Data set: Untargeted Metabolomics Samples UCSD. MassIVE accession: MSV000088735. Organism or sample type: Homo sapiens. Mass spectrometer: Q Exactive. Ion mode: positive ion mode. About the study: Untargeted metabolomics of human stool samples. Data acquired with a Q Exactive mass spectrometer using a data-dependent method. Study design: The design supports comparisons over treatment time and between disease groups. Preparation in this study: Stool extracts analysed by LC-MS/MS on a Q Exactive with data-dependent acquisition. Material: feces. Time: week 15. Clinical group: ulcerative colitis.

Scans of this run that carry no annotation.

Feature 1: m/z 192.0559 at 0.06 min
87.0441, 0.04 / 87.0917, 0.06 / 105.9630, 0.03 / 107.9599, 0.11 / 123.9644, 0.03 / 128.0194, 0.03 / 149.0136, 0.13 / 151.0292, 1.00 / 151.9497, 0.04 / 152.0325, 0.04 / 153.0274, 0.15 / 167.0241, 0.11 / 169.0397, 0.55 / 170.0062, 0.03 / 170.9732, 0.02 / 171.0379, 0.10 / 179.0354, 0.08 / 192.0557, 0.02

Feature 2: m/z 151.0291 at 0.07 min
68.9824, 0.10 / 82.0139, 0.21 / 86.9927, 0.16 / 87.0918, 0.05 / 89.0597, 0.11 / 100.0243, 0.46 / 101.0250, 0.05 / 105.0033, 0.13 / 107.9599, 0.12 / 110.0088, 0.32 / 118.0350, 0.07 / 123.9646, 0.05 / 128.0194, 1.00 / 129.0199, 0.13 / 130.0170, 0.04 / 146.0299, 0.06 / 149.0136, 0.12 / 151.0294, 0.09

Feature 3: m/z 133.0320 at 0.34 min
69.0701, 0.10 / 86.0964, 1.00 / 87.0997, 0.10

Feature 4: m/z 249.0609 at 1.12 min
63.0053, 0.03 / 67.9444, 0.03 / 69.0701, 0.04 / 72.0253, 0.03 / 83.0416, 0.04 / 86.0965, 0.08 / 138.0528, 0.09 / 154.0841, 0.05 / 174.9003, 0.05 / 186.1134, 0.05 / 188.0703, 0.05 / 215.8303, 0.04 / 220.9055, 0.05 / 226.9229, 0.06 / 226.9534, 0.05 / 232.1184, 0.08 / 249.0608, 1.00

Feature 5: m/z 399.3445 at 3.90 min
98.0964, 0.03 / 399.3449, 1.00

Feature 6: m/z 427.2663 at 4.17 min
81.0699, 0.03 / 91.0542, 0.03 / 91.8907, 0.03 / 95.0856, 0.02 / 105.0702, 0.02 / 107.0855, 0.03 / 109.1014, 0.03 / 121.1014, 0.04 / 132.0116, 0.02 / 133.1014, 0.03 / 159.1172, 0.02 / 163.1117, 0.02 / 165.0914, 0.02 / 223.9493, 0.02 / 228.1051, 0.03 / 243.1377, 0.02 / 355.2584, 0.03 / 427.2665, 1.00

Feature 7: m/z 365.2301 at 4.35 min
65.0095, 0.05 / 65.9535, 0.04 / 79.1004, 0.04 / 90.9768, 0.17 / 91.0544, 0.06 / 103.0392, 0.05 / 109.1014, 0.08 / 133.1017, 0.05 / 162.9376, 0.05 / 167.1997, 0.05 / 220.9342, 0.06 / 358.2620, 0.07 / 365.2296, 1.00

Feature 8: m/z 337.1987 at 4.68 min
67.0636, 0.04 / 83.0853, 0.04 / 118.9750, 0.04 / 130.1112, 0.05 / 133.0943, 0.05 / 135.1171, 0.07 / 147.0443, 0.07 / 175.9238, 0.05 / 265.1427, 0.04 / 337.1993, 1.00

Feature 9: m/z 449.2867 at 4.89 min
55.0547, 0.09 / 79.0544, 0.09 / 81.0700, 0.14 / 91.8906, 0.12 / 95.0856, 0.17 / 107.0855, 0.16 / 109.1011, 0.16 / 121.1013, 0.09 / 123.0805, 0.10 / 133.1017, 0.09 / 135.1172, 0.13 / 147.1171, 0.12 / 149.0963, 0.09 / 161.1324, 0.09 / 339.2672, 0.13 / 414.2990, 0.15 / 431.2769, 0.17 / 449.2869, 1.00
